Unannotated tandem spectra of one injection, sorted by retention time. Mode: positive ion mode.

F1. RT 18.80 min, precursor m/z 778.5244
very strong [60-100%]: m/z 778.5319
medium [5-25%]: m/z 133.0822, 141.1626, 147.0994, 166.0853, 173.0931, 177.1068, 188.0969, 240.1159, 243.2260

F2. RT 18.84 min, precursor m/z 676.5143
very strong [60-100%]: m/z 676.5150
medium [5-25%]: m/z 103.0837, 133.0926, 141.1711, 177.1237, 303.1983, 475.3182, 674.1433, 674.4796, 674.8160

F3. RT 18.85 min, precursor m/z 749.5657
very strong [60-100%]: m/z 749.5660
medium [5-25%]: m/z 133.0946, 141.1724, 166.0995, 177.1235, 191.1416, 257.2568, 745.8777, 746.5577
weak [0-5%]: m/z 147.1091

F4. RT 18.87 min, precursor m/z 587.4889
very strong [60-100%]: m/z 587.4892
medium [5-25%]: m/z 133.0941, 584.4973
weak [0-5%]: m/z 124.0869, 177.1220, 205.1552, 221.1655, 417.2716, 505.3721, 585.7789

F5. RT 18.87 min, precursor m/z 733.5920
very strong [60-100%]: m/z 733.5917
medium [5-25%]: m/z 133.0927, 141.1712, 175.1471, 177.1249, 731.5374
weak [0-5%]: m/z 161.1277, 199.1043, 301.2362, 730.0444

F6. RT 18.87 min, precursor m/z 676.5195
very strong [60-100%]: m/z 676.5200
medium [5-25%]: m/z 124.0883, 133.0929, 199.2191, 221.1576, 233.1943, 417.2725, 674.1545, 674.4883, 674.8218

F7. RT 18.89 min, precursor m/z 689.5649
very strong [60-100%]: m/z 689.5661
medium [5-25%]: m/z 117.0987, 133.0959, 166.1026, 687.5034, 687.8384
weak [0-5%]: m/z 146.1021, 151.0929, 177.1226, 389.2745

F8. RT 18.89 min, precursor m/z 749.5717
very strong [60-100%]: m/z 749.5735
strong [25-60%]: m/z 747.6108
medium [5-25%]: m/z 117.0974, 141.1740, 147.1101, 175.1420, 177.1249, 243.2441, 279.2221, 746.5513

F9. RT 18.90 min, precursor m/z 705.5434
very strong [60-100%]: m/z 705.5423
medium [5-25%]: m/z 117.1000, 133.0951, 177.1258, 702.1777, 702.5236, 702.8516, 703.1902, 703.5286, 703.5855

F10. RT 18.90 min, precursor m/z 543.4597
very strong [60-100%]: m/z 543.4587
weak [0-5%]: m/z 160.0652, 168.0699, 177.1234, 177.1869, 191.1475, 249.0773, 277.0836, 296.1711, 541.4842

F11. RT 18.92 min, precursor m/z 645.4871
very strong [60-100%]: m/z 645.4872
medium [5-25%]: m/z 643.4235, 643.7650
weak [0-5%]: m/z 117.0900, 133.0850, 141.1639, 147.1014, 331.2061, 642.9117, 643.1268

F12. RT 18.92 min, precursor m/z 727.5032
very strong [60-100%]: m/z 727.5034
medium [5-25%]: m/z 117.0921, 133.0847, 177.1090, 685.4340
weak [0-5%]: m/z 144.0761, 221.1639, 373.2176, 403.2279, 679.4474

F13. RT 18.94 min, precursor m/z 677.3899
very strong [60-100%]: m/z 677.3920
medium [5-25%]: m/z 117.0759, 124.0659, 133.0708, 141.1496, 151.0688, 158.0782, 177.0913, 622.3503, 675.4099

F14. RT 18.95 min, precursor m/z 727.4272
very strong [60-100%]: m/z 727.4279
medium [5-25%]: m/z 133.0715, 141.1487, 166.0738, 177.0935, 233.1496, 257.2232, 387.1979, 431.2083, 685.3635

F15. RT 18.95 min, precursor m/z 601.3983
very strong [60-100%]: m/z 601.4012
medium [5-25%]: m/z 166.0707
weak [0-5%]: m/z 102.0540, 133.0736, 141.1470, 257.1622, 447.2411, 580.3329, 599.3351, 599.6691

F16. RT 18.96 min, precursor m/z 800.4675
very strong [60-100%]: m/z 800.4698
medium [5-25%]: m/z 117.0802, 133.0723, 141.1484, 191.1061, 215.1776, 273.2050, 301.2430, 323.1997, 621.3493

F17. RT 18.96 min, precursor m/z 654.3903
very strong [60-100%]: m/z 654.3904
medium [5-25%]: m/z 117.0783, 133.0696, 141.1492, 188.0842, 221.1379
weak [0-5%]: m/z 177.0906, 205.1222, 268.2343, 301.1840

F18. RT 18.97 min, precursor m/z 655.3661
very strong [60-100%]: m/z 655.3645
medium [5-25%]: m/z 117.0768, 133.0687, 141.1433, 175.1096, 199.0675, 445.2141, 653.3756, 653.4530, 653.6863

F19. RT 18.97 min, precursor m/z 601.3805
very strong [60-100%]: m/z 601.3827
medium [5-25%]: m/z 118.0781, 141.1432, 166.0649, 175.0324, 177.0870, 188.0744, 317.1453, 599.3264, 599.5029

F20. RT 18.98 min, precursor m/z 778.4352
very strong [60-100%]: m/z 778.4365
medium [5-25%]: m/z 103.0619, 133.0690, 177.0858, 187.0877, 199.0710, 215.1719, 776.0618, 776.4102, 776.7349

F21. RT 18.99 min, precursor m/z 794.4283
very strong [60-100%]: m/z 794.4307
strong [25-60%]: m/z 791.4680, 792.4433
medium [5-25%]: m/z 103.0607, 117.0745, 175.1125, 177.0899, 199.1780, 243.1942, 387.1801

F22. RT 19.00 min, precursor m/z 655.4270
very strong [60-100%]: m/z 655.4271
medium [5-25%]: m/z 133.0815, 168.0988, 177.1077, 184.0593, 380.2323, 653.4418, 653.6373, 653.7419
weak [0-5%]: m/z 653.5130

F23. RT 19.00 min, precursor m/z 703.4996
very strong [60-100%]: m/z 703.5035
medium [5-25%]: m/z 133.0810, 141.1579, 171.1708, 177.1051, 215.1924, 221.1535, 633.4135, 699.9465, 700.4490

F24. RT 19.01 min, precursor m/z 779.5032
very strong [60-100%]: m/z 779.5056
medium [5-25%]: m/z 133.0800, 177.1083, 776.1430, 776.4717, 777.1456, 777.5229
weak [0-5%]: m/z 141.1579, 233.1578, 736.4703

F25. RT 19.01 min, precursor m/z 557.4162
very strong [60-100%]: m/z 557.4147
medium [5-25%]: m/z 103.0713, 144.0718, 177.1029, 343.1888, 463.2338, 554.8557, 555.3426, 555.4408
weak [0-5%]: m/z 181.1021

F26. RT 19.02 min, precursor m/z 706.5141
very strong [60-100%]: m/z 706.5146
medium [5-25%]: m/z 177.1177, 702.8320, 703.5606, 704.5618
weak [0-5%]: m/z 166.1016, 228.1773, 607.4176, 664.4899, 703.1519

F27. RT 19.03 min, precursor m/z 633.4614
very strong [60-100%]: m/z 633.4614
medium [5-25%]: m/z 631.4944
weak [0-5%]: m/z 141.1709, 177.1187, 199.0992, 331.1851, 331.2195, 359.2188, 629.7587, 630.1134

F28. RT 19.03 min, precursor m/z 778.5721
very strong [60-100%]: m/z 778.5708
medium [5-25%]: m/z 141.1685, 144.0800, 175.1384, 736.8402, 776.1999, 776.5419, 776.8828
weak [0-5%]: m/z 331.2228, 732.4986

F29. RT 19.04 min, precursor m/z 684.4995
very strong [60-100%]: m/z 684.4984
medium [5-25%]: m/z 133.0901, 199.0984, 682.1527, 682.5033, 682.8210
weak [0-5%]: m/z 177.1216, 279.2166, 317.2058, 663.4718

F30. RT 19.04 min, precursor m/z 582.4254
very strong [60-100%]: m/z 582.4254
medium [5-25%]: m/z 580.0817, 580.3721, 580.4130, 580.7548
weak [0-5%]: m/z 199.2142, 445.2996, 507.8359, 579.3745, 580.9080

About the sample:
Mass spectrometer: maXis
This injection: run type: blank; method: aqueous extract, maXis
Study: Human dataset
